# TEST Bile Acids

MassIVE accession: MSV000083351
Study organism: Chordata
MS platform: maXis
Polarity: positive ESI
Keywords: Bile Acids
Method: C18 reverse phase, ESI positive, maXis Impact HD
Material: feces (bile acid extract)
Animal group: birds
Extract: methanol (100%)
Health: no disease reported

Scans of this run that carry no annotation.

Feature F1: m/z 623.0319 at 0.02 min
m/z	Abundance
331.9536	0.081
351.9593	0.066
353.9540	0.050
393.9707	0.191
413.9767	0.113
415.9727	0.100
455.9882	0.175
457.9825	0.061
475.9944	0.187
477.9887	0.369
540.0067	0.878
541.0076	0.107
558.0160	0.301
623.0314	1.000

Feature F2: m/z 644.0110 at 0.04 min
m/z	Abundance
274.9290	0.053
310.8940	0.056
332.9633	0.053
393.9698	0.075
435.9830	0.067
499.9964	0.053
519.0168	0.057
521.9939	0.070
540.0214	0.072
583.0229	0.056
602.0176	0.200
603.0232	0.069
644.0096	1.000

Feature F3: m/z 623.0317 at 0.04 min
m/z	Abundance
289.9435	0.057
331.9543	0.092
351.9589	0.078
393.9709	0.177
413.9767	0.127
415.9724	0.113
455.9875	0.149
457.9832	0.047
475.9925	0.182
477.9898	0.351
540.0065	0.925
541.0094	0.116
558.0160	0.304
623.0320	1.000

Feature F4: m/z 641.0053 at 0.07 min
m/z	Abundance
533.2352	0.106
602.0236	1.000
603.0165	0.235
603.0545	0.214

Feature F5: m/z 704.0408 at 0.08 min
m/z	Abundance
167.0403	0.049
602.0239	0.235
622.0219	0.076
644.0132	1.000
645.0211	0.195

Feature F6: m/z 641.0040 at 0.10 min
m/z	Abundance
602.0203	1.000
603.0364	0.237
641.0026	0.142

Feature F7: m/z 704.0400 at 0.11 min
m/z	Abundance
582.0068	0.061
602.0263	0.271
603.0262	0.077
622.0236	0.052
644.0065	1.000
645.0102	0.120
660.4777	0.049
685.9815	0.055

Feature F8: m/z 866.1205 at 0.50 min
m/z	Abundance
245.1000	1.000
246.1071	0.131
263.1119	0.051
324.1232	0.048
426.4867	0.045
578.9431	0.049
622.0261	0.053
644.0045	0.354
645.0156	0.146
732.1677	0.045

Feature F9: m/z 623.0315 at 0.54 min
m/z	Abundance
289.9438	0.071
331.9543	0.111
351.9597	0.088
393.9704	0.211
413.9761	0.142
415.9713	0.134
455.9872	0.203
457.9832	0.054
475.9926	0.208
477.9894	0.385
540.0048	1.000
541.0087	0.115
558.0167	0.322
623.0316	0.979

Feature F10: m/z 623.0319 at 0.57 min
m/z	Abundance
289.9417	0.063
331.9549	0.122
351.9596	0.087
393.9697	0.244
413.9754	0.150
415.9716	0.133
455.9865	0.189
457.9841	0.080
475.9926	0.238
477.9884	0.379
540.0052	0.989
541.0079	0.122
558.0154	0.319
623.0311	1.000

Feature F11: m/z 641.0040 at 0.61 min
m/z	Abundance
506.8777	0.144
602.0189	1.000
603.0494	0.150

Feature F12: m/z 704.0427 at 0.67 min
m/z	Abundance
390.0336	0.055
524.6130	0.055
602.0309	0.273
644.0105	1.000
645.0073	0.141

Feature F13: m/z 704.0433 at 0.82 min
m/z	Abundance
488.5563	0.064
602.0247	0.066
622.0289	0.102
644.0142	1.000
645.0090	0.149
685.9742	0.053

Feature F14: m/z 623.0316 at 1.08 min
m/z	Abundance
289.9422	0.069
331.9529	0.104
351.9614	0.072
393.9711	0.220
413.9775	0.122
415.9724	0.131
455.9873	0.178
457.9825	0.064
475.9940	0.199
477.9891	0.340
540.0067	0.960
541.0107	0.106
558.0167	0.296
623.0323	1.000

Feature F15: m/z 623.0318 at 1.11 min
m/z	Abundance
289.9430	0.064
331.9544	0.095
351.9585	0.071
393.9717	0.185
413.9758	0.129
415.9733	0.115
455.9880	0.163
457.9849	0.049
475.9935	0.185
477.9893	0.369
540.0059	0.956
541.0112	0.095
558.0180	0.317
623.0325	1.000

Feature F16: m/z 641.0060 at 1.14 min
m/z	Abundance
294.9789	0.213
297.4848	0.222
518.0009	0.268
602.0205	1.000

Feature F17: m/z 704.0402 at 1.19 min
m/z	Abundance
357.2243	0.044
582.0143	0.094
602.0193	0.133
622.0351	0.079
644.0109	1.000
645.0205	0.164
646.0360	0.043

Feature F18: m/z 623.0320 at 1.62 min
m/z	Abundance
289.9419	0.048
331.9518	0.104
351.9595	0.081
393.9702	0.188
413.9767	0.113
415.9730	0.130
455.9868	0.152
457.9832	0.056
475.9925	0.215
477.9887	0.324
540.0058	0.915
541.0076	0.111
558.0163	0.294
623.0318	1.000

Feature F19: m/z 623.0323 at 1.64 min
m/z	Abundance
289.9424	0.063
331.9527	0.109
351.9592	0.073
393.9714	0.193
413.9775	0.145
415.9718	0.124
455.9861	0.191
457.9816	0.054
475.9940	0.204
477.9889	0.366
540.0060	0.995
541.0081	0.119
558.0163	0.309
623.0316	1.000

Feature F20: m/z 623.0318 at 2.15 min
m/z	Abundance
331.9539	0.108
351.9594	0.071
393.9699	0.197
413.9760	0.124
415.9729	0.134
455.9883	0.173
457.9845	0.056
475.9933	0.193
477.9879	0.389
478.9865	0.047
540.0058	0.949
541.0084	0.117
558.0175	0.315
623.0317	1.000

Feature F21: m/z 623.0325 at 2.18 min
m/z	Abundance
289.9407	0.065
331.9544	0.100
351.9599	0.070
393.9704	0.207
413.9757	0.133
415.9727	0.110
455.9869	0.190
457.9825	0.067
475.9936	0.200
477.9888	0.371
540.0048	0.983
541.0081	0.098
558.0156	0.311
623.0317	1.000

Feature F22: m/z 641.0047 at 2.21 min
m/z	Abundance
270.1464	0.106
439.8845	0.095
520.6454	0.105
540.0101	0.120
602.0223	1.000
603.0300	0.108
640.9966	0.227

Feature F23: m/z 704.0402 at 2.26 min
m/z	Abundance
535.8969	0.066
558.0718	0.055
598.9604	0.057
602.0156	0.128
622.0378	0.093
644.0106	1.000
645.0134	0.211
685.9871	0.057

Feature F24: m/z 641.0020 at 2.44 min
m/z	Abundance
164.9101	0.102
322.1210	0.092
356.1256	0.094
541.9951	0.094
602.0234	1.000
603.0276	0.178

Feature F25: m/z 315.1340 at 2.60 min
m/z	Abundance
118.9490	0.044
226.1095	0.049
227.1200	0.139
228.1169	0.039
251.1154	0.196
253.1001	0.040
255.1112	1.000
256.1137	0.122
267.1150	0.096
297.1208	0.130
298.1559	0.035
315.1337	0.241

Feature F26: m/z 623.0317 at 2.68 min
m/z	Abundance
289.9447	0.056
331.9542	0.082
351.9603	0.067
393.9705	0.214
413.9767	0.118
415.9729	0.122
455.9872	0.160
457.9829	0.059
475.9927	0.187
477.9897	0.357
540.0072	0.908
541.0077	0.115
558.0167	0.314
623.0328	1.000

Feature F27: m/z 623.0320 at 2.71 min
m/z	Abundance
289.9427	0.082
331.9530	0.103
351.9606	0.086
393.9697	0.206
413.9761	0.146
415.9726	0.112
455.9882	0.199
457.9836	0.070
475.9943	0.230
477.9898	0.342
540.0063	0.988
541.0065	0.125
558.0172	0.308
623.0317	1.000

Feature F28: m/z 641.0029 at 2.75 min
m/z	Abundance
188.0552	0.095
455.9886	0.182
500.0113	0.099
538.0125	0.147
602.0226	1.000
603.0266	0.270
637.9772	0.104

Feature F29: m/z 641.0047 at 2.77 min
m/z	Abundance
433.9710	0.134
537.9984	0.119
539.9976	0.121
602.0263	1.000
603.0317	0.194
622.0459	0.122
640.9964	0.463

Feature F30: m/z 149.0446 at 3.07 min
m/z	Abundance
115.0005	0.454
116.0037	0.161
120.9776	0.085
133.0126	1.000
134.0134	0.256
149.0467	0.107

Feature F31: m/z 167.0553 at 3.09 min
m/z	Abundance
116.0017	0.049
117.0603	0.032
123.9957	0.038
133.0128	0.397
149.0462	0.073
151.0238	1.000
152.0275	0.116
153.0234	0.043
156.9995	0.107
167.0553	0.341

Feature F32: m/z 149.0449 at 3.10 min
m/z	Abundance
104.9815	0.150
115.0034	0.408
116.0080	0.095
120.9762	0.081
133.0141	1.000
134.0124	0.086
135.0102	0.109
135.0800	0.052
138.9897	0.078
140.9895	0.057
149.0453	0.235

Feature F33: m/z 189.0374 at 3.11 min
m/z	Abundance
133.0123	0.087
149.0462	0.050
151.0251	0.140
152.0238	0.030
167.0544	0.153
169.0343	1.000
170.0345	0.100

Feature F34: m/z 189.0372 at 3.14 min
m/z	Abundance
115.0036	0.063
133.0128	0.072
136.9509	0.052
149.0439	0.075
151.0258	0.201
167.0548	0.181
168.0580	0.048
169.0345	1.000
170.0354	0.145
187.0443	0.035

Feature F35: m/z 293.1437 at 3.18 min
m/z	Abundance
105.0335	0.129
189.0476	0.140
207.0551	0.727
220.8755	0.138
227.0995	0.140
233.0691	0.184
240.1277	0.153
241.0213	0.143
251.0123	0.155
251.0802	0.728
259.0797	0.187
271.1299	0.371
277.0949	0.710
293.1413	1.000

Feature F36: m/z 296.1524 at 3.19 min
m/z	Abundance
145.0165	0.595
178.1078	0.554
221.1024	0.859
241.0216	1.000
251.0756	0.942
258.9905	0.604
277.0980	0.992
294.1364	0.744

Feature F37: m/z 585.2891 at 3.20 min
m/z	Abundance
132.9888	0.061
168.0981	0.056
229.1664	0.056
244.1318	0.055
257.0722	0.084
282.0757	0.060
420.1808	0.057
525.2866	0.264
526.2822	0.090
558.0196	0.208
560.1997	0.056
578.7552	0.073
583.2925	1.000
585.2961	0.163

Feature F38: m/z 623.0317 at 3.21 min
m/z	Abundance
289.9428	0.068
331.9524	0.112
351.9611	0.071
393.9697	0.195
413.9764	0.145
415.9720	0.134
455.9863	0.192
457.9836	0.067
475.9931	0.206
477.9888	0.393
540.0061	1.000
541.0065	0.114
558.0164	0.321
623.0315	0.981

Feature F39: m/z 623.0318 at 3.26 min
m/z	Abundance
331.9541	0.093
333.9490	0.049
351.9592	0.071
393.9711	0.185
413.9752	0.116
415.9733	0.126
455.9866	0.170
457.9823	0.057
475.9931	0.186
477.9893	0.350
540.0055	0.916
541.0089	0.123
558.0173	0.316
623.0316	1.000

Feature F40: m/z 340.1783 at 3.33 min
m/z	Abundance
129.1011	0.151
133.0853	0.200
144.0773	0.224
177.1089	0.443
188.1070	0.189
206.1089	0.183
207.0501	0.256
218.0960	0.144
251.0736	0.226
252.0871	0.194
293.1378	0.144
337.1706	0.163
340.1797	1.000

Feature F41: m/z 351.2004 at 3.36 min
m/z	Abundance
133.0865	1.000
134.0881	0.054
177.1115	0.816
178.1207	0.076
179.1276	0.068
188.1063	0.055
199.0981	0.087
217.1009	0.113
221.1397	0.161
239.1506	0.106
259.1137	0.078
283.1729	0.154
303.1353	0.053
331.1698	0.081

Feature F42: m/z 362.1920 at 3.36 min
m/z	Abundance
133.0871	0.101
177.1127	0.119
181.0354	0.017
207.0602	0.017
251.0782	0.049
277.0959	0.051
321.1159	0.017
337.1639	0.018
337.6763	0.022
359.1824	0.047
359.6840	0.157
360.1853	0.065
360.6859	0.023
362.1908	1.000

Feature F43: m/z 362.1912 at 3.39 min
m/z	Abundance
120.0792	0.097
133.0844	0.130
169.1368	0.095
177.1131	0.268
185.1366	0.083
189.0743	0.092
213.1321	0.090
233.0733	0.119
247.1339	0.097
251.0861	0.129
297.1065	0.087
321.1182	0.120
359.6806	0.098
362.1920	1.000

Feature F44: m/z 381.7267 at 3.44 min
m/z	Abundance
133.0859	1.000
177.1125	0.603
218.0979	0.248
221.1377	0.394
225.0687	0.132
233.0692	0.140
240.1079	0.155
249.1154	0.120
251.0791	0.414
259.0814	0.116
277.0973	0.288
321.1255	0.216
359.1834	0.196
365.1505	0.128

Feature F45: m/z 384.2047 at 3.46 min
m/z	Abundance
119.0554	0.180
133.0893	0.139
134.0863	0.220
177.1173	0.392
207.0604	0.230
225.1013	0.170
279.0976	0.142
283.1741	0.217
326.0844	0.151
331.2152	0.140
359.2427	0.146
381.7022	0.236
382.1931	0.369
384.2041	1.000

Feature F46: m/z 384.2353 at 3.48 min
m/z	Abundance
102.0669	0.118
124.0794	0.054
133.0850	1.000
134.0886	0.036
159.1006	0.037
177.1107	0.317
178.1142	0.041
221.1345	0.043
239.1421	0.031
283.1758	0.060

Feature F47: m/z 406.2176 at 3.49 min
m/z	Abundance
133.0864	0.061
134.0887	0.008
166.0926	0.007
177.1115	0.034
221.1381	0.006
261.1257	0.006
271.1334	0.006
283.1739	0.016
375.1981	0.009
382.1968	0.006
403.2080	0.020
403.7086	0.037
404.2136	0.020
406.2179	1.000

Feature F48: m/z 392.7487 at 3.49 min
m/z	Abundance
102.0692	0.048
111.0738	0.046
131.0686	0.119
133.0858	1.000
149.0240	0.164
177.1117	0.514
199.0922	0.056
221.1374	0.130
239.1503	0.106
261.1315	0.066
283.1756	0.088
287.1468	0.047
305.1577	0.057
347.1552	0.058

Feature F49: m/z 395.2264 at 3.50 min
m/z	Abundance
105.0702	0.063
133.0856	1.000
133.9703	0.092
163.0231	0.068
177.1096	0.752
178.1144	0.156
217.1065	0.126
221.1354	0.324
239.1471	0.095
283.1724	0.071
284.2406	0.063
287.1547	0.069
303.1389	0.093
375.1996	0.096

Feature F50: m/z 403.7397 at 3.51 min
m/z	Abundance
101.0676	0.131
116.9685	0.122
131.0707	0.131
133.0860	1.000
133.9750	0.135
164.9844	0.141
177.1116	0.627
181.0396	0.160
192.0274	0.121
196.0885	0.131
233.0702	0.150
283.1805	0.239
285.1920	0.155
287.1454	0.131

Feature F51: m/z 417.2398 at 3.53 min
m/z	Abundance
131.0695	0.082
133.0852	1.000
134.0903	0.087
144.0734	0.066
177.1123	0.769
178.1157	0.094
199.0946	0.071
221.1365	0.241
265.1692	0.055
283.1765	0.194
287.1482	0.060
309.1911	0.061
375.1966	0.053
391.1959	0.060

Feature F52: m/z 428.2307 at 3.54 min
m/z	Abundance
133.0855	0.066
166.0891	0.018
177.1127	0.070
178.1149	0.015
221.1368	0.014
222.1413	0.009
283.1768	0.019
347.1678	0.012
375.1924	0.009
419.2159	0.011
425.2273	0.012
425.7237	0.043
426.2280	0.022
428.2301	1.000

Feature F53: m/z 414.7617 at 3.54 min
m/z	Abundance
133.0866	1.000
142.0933	0.041
175.0986	0.035
177.1120	0.567
178.1168	0.048
195.1225	0.046
199.0901	0.033
221.1403	0.218
222.1396	0.031
239.1463	0.083
283.1724	0.081
303.1464	0.033
327.2021	0.034
349.1793	0.040

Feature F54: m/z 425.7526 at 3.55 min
m/z	Abundance
133.0848	1.000
134.0903	0.103
144.0778	0.064
175.0919	0.103
177.1108	0.511
178.1170	0.092
196.0854	0.085
217.1064	0.070
221.1371	0.265
239.1468	0.115
251.0798	0.077
261.1305	0.130
283.1765	0.160
419.2302	0.065

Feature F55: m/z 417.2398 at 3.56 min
m/z	Abundance
113.0614	0.130
133.0862	0.954
133.9657	0.154
134.0928	0.138
175.0994	0.318
177.1130	1.000
179.1124	0.142
221.1390	0.199
239.1553	0.180
283.1712	0.147
298.0798	0.183
373.2031	0.133
392.2010	0.144
402.2251	0.132

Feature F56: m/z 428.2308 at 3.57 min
m/z	Abundance
102.0660	0.211
111.0720	0.128
124.0838	0.086
133.0864	1.000
134.0882	0.078
177.1121	0.583
178.1130	0.062
195.1225	0.043
221.1411	0.093
239.1434	0.095
265.1626	0.064
283.1740	0.061
426.2312	0.046
428.2327	0.198

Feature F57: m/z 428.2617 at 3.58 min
m/z	Abundance
99.0429	0.032
102.0685	0.078
115.0791	0.035
133.0862	1.000
134.0911	0.040
168.1023	0.033
175.0927	0.031
177.1109	0.352
178.1159	0.049
221.1421	0.054
239.1459	0.101
283.1789	0.070
411.1378	0.037

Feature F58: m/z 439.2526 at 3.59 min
m/z	Abundance
131.0658	0.058
133.0852	1.000
134.0882	0.083
144.0776	0.100
177.1130	0.684
178.1156	0.071
179.1136	0.051
199.0984	0.060
217.1084	0.093
221.1362	0.315
239.1491	0.115
255.0985	0.050
283.1754	0.156
391.1976	0.070

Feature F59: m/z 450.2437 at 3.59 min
m/z	Abundance
133.0848	0.137
135.0904	0.032
144.0746	0.028
177.1102	0.103
221.1337	0.035
239.1485	0.022
240.1125	0.029
277.0943	0.023
283.1779	0.033
287.1502	0.018
447.2329	0.062
447.7346	0.028
448.2445	0.023
450.2443	1.000

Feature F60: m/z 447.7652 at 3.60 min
m/z	Abundance
133.0874	1.000
177.1119	0.736
187.0799	0.090
188.1044	0.111
195.1256	0.095
196.0917	0.079
221.1382	0.119
251.0789	0.091
279.1022	0.085
283.1752	0.299
331.1759	0.081
359.2487	0.089
428.1367	0.087
437.2349	0.083

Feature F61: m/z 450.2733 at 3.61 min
m/z	Abundance
117.0909	0.046
124.0806	0.055
133.0864	1.000
134.0892	0.061
142.0935	0.033
177.1134	0.377
178.1162	0.055
221.1373	0.101
239.1480	0.151
284.1743	0.032

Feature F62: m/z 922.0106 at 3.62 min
m/z	Abundance
133.0899	0.015
173.1320	0.007
300.1315	0.007
328.1578	0.006
337.2473	0.007
460.2524	0.011
462.2651	0.026
463.2685	0.007
524.2219	0.007
536.2476	0.006
677.9932	0.012
789.9947	0.019
790.9963	0.006
922.0103	1.000

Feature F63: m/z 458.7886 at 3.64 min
m/z	Abundance
121.0996	0.120
133.0853	1.000
159.1136	0.113
177.1137	0.408
185.1346	0.114
199.1466	0.155
208.0593	0.136
211.1510	0.119
213.1722	0.133
221.1356	0.167
239.1455	0.125
283.1762	0.216
319.2425	0.235
337.2564	0.280

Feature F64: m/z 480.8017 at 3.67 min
m/z	Abundance
126.0218	0.168
133.0868	1.000
134.0877	0.155
157.0992	0.243
177.1111	0.554
199.1446	0.166
208.0641	0.232
221.1347	0.214
283.1727	0.166
319.2402	0.159
337.2515	0.299
462.2654	0.305
463.2667	0.167
464.2750	0.164

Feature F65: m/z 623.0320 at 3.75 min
m/z	Abundance
289.9427	0.065
331.9542	0.109
351.9602	0.070
393.9698	0.200
413.9772	0.159
415.9726	0.112
455.9878	0.191
457.9828	0.058
475.9939	0.217
477.9891	0.346
540.0056	0.965
541.0080	0.114
558.0162	0.337
623.0311	1.000

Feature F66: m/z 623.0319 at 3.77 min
m/z	Abundance
289.9436	0.062
331.9529	0.120
351.9597	0.082
393.9698	0.183
413.9767	0.142
415.9722	0.122
455.9865	0.181
457.9840	0.059
475.9927	0.208
477.9897	0.351
540.0059	0.973
541.0079	0.106
558.0161	0.314
623.0319	1.000

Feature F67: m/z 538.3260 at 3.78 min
m/z	Abundance
102.0699	0.047
148.0033	1.000
337.2529	0.045
395.2560	0.086
413.2699	0.086
462.2748	0.053
484.2499	0.456
485.2506	0.152
502.2579	0.485
503.2620	0.212
504.2633	0.066
520.2684	0.261
521.2739	0.076
536.2718	0.053

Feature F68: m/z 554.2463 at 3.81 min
m/z	Abundance
126.0208	0.038
148.0032	0.044
337.2430	0.042
460.2498	0.029
462.2757	0.039
494.2212	0.036
500.2103	0.042
516.1833	0.032
518.2267	0.068
519.2287	0.044
534.1996	0.029
536.2327	0.410
537.2356	0.105
554.2451	1.000

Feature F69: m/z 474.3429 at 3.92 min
m/z	Abundance
105.0689	0.074
109.1020	0.069
125.0965	0.131
135.1200	0.101
144.1034	0.141
149.1334	0.110
159.1153	0.076
173.1187	0.119
189.1103	0.181
195.1409	0.064
277.2106	0.070
293.2213	0.054
456.3222	0.055
474.3427	1.000

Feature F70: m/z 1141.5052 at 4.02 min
m/z	Abundance
339.2697	0.031
464.2823	1.000
465.2857	0.338
466.2838	0.078
482.2932	0.158
483.2954	0.051
486.2648	0.144
487.2670	0.032
500.3031	0.066
504.2744	0.060

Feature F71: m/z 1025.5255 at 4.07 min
m/z	Abundance
126.0257	0.068
175.1475	0.053
201.1668	0.102
208.0658	0.065
314.1423	0.058
339.2652	0.159
354.1737	0.056
462.2660	0.188
464.2831	1.000
465.2866	0.261
466.2705	0.100
478.2533	0.086
486.2663	0.055
496.2788	0.079

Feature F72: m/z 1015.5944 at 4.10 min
m/z	Abundance
337.2526	0.151
338.2552	0.039
462.2667	1.000
463.2699	0.298
464.2760	0.132
465.2789	0.033
480.2773	0.378
481.2803	0.108
482.2810	0.037
498.2872	0.204
499.2907	0.060
516.2992	0.058

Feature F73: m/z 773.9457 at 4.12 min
m/z	Abundance
337.2516	0.153
338.2556	0.038
462.2664	1.000
463.2699	0.294
464.2679	0.082
480.2770	0.519
481.2802	0.150
482.2783	0.044
498.2874	0.307
499.2911	0.092
516.2986	0.113
517.3016	0.033

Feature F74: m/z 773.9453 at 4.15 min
m/z	Abundance
337.2518	0.160
338.2551	0.041
462.2666	1.000
463.2703	0.294
464.2683	0.083
480.2773	0.573
481.2810	0.167
482.2787	0.047
498.2883	0.300
499.2913	0.094
516.2994	0.112
517.3007	0.037

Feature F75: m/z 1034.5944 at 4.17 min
m/z	Abundance
337.2518	0.134
338.2556	0.039
462.2664	1.000
463.2697	0.327
464.2686	0.098
480.2768	0.619
481.2802	0.205
482.2778	0.057
498.2877	0.333
499.2904	0.108
516.2983	0.126
517.3012	0.041
1031.5894	0.057
1032.5917	0.040

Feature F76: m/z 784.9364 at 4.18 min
m/z	Abundance
337.2508	0.187
462.2662	0.881
463.2695	0.254
464.2685	0.082
480.2757	0.536
481.2799	0.165
498.2874	0.217
499.2922	0.097
516.2972	0.089
520.2701	0.243
521.2745	0.071
538.2802	1.000
539.2854	0.256
540.2840	0.082

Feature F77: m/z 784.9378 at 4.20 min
m/z	Abundance
208.0641	0.083
337.2504	0.177
462.2667	0.874
463.2696	0.183
464.2669	0.075
480.2788	0.516
481.2774	0.121
498.2857	0.205
516.3016	0.164
520.2667	0.156
521.2724	0.070
538.2799	1.000
539.2848	0.283
540.2812	0.102

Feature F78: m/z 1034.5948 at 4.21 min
m/z	Abundance
208.0623	0.047
337.2516	0.181
338.2538	0.041
462.2661	1.000
463.2694	0.392
464.2680	0.102
480.2766	0.521
481.2795	0.183
482.2802	0.054
498.2875	0.290
499.2918	0.081
516.2976	0.321
517.3010	0.104
518.3013	0.032

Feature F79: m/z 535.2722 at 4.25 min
m/z	Abundance
126.0214	0.143
148.0034	0.812
337.2513	0.355
338.2541	0.107
377.2401	0.152
395.2561	0.209
462.2658	0.935
463.2743	0.230
480.2784	0.123
484.2493	0.976
500.2160	0.237
502.2596	1.000
518.2242	0.289
520.2693	0.900

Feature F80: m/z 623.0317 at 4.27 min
m/z	Abundance
289.9440	0.060
331.9529	0.111
351.9586	0.072
393.9704	0.188
413.9764	0.137
415.9714	0.125
455.9870	0.192
457.9838	0.058
475.9926	0.201
477.9897	0.339
540.0060	1.000
541.0099	0.105
558.0165	0.286
623.0317	0.999

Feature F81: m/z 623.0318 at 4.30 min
m/z	Abundance
289.9428	0.065
331.9538	0.112
351.9597	0.073
393.9698	0.202
413.9760	0.138
415.9705	0.137
455.9863	0.199
457.9834	0.064
475.9926	0.222
477.9890	0.365
540.0054	0.974
541.0073	0.114
558.0167	0.317
623.0313	1.000

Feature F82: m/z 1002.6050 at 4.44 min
m/z	Abundance
464.2820	1.000
465.2852	0.409
466.2835	0.115
482.2924	0.196
483.2958	0.061
500.3031	0.044

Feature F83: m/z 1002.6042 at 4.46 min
m/z	Abundance
464.2819	1.000
465.2851	0.383
466.2833	0.109
482.2924	0.187
483.2958	0.058
500.3030	0.042

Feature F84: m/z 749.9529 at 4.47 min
m/z	Abundance
339.2675	0.034
464.2820	1.000
465.2845	0.290
466.2843	0.076
482.2925	0.113
483.2960	0.034

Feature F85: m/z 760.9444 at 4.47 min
m/z	Abundance
148.0032	0.032
464.2824	1.000
465.2854	0.318
466.2825	0.090
482.2911	0.138
483.2909	0.058
486.2639	0.255
487.2668	0.057
500.3028	0.036
504.2752	0.263
505.2801	0.104
522.2859	0.667
523.2890	0.211
524.2896	0.055

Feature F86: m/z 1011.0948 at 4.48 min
m/z	Abundance
464.2822	0.944
465.2854	0.267
466.2830	0.072
482.2924	0.409
483.2971	0.122
484.2947	0.037
500.3031	0.150
501.3080	0.048
504.2750	0.084
522.2850	1.000
523.2888	0.259
524.2877	0.107
999.5967	0.094
1000.6065	0.052

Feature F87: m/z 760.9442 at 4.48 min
m/z	Abundance
464.2810	1.000
465.2847	0.296
466.2841	0.088
482.2913	0.122
483.2957	0.044
486.2645	0.252
487.2672	0.066
500.3008	0.043
504.2738	0.260
505.2772	0.075
522.2844	0.643
523.2877	0.201
524.2855	0.048

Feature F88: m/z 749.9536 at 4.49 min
m/z	Abundance
339.2664	0.035
464.2823	1.000
465.2849	0.282
466.2837	0.082
482.2929	0.126
483.2947	0.037

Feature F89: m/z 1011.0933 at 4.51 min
m/z	Abundance
464.2813	0.976
465.2853	0.280
466.2854	0.063
482.2929	0.397
483.2981	0.119
486.2652	0.036
500.3029	0.145
501.3091	0.043
504.2748	0.088
522.2844	1.000
523.2880	0.281
524.2874	0.105
999.6017	0.093
1000.5970	0.046

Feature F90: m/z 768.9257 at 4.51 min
m/z	Abundance
201.1650	0.033
339.2661	0.049
464.2821	1.000
465.2862	0.261
466.2845	0.086
467.2852	0.037
482.2923	0.080
486.2625	0.064
502.2274	0.083
504.2740	0.058
522.2853	0.208
523.2863	0.055

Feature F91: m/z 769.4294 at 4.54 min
m/z	Abundance
215.1799	0.035
339.2700	0.054
464.2818	1.000
465.2836	0.280
466.2867	0.082
482.2961	0.068
486.2666	0.089
502.2321	0.045
504.2742	0.072
522.2843	0.308
523.2873	0.038
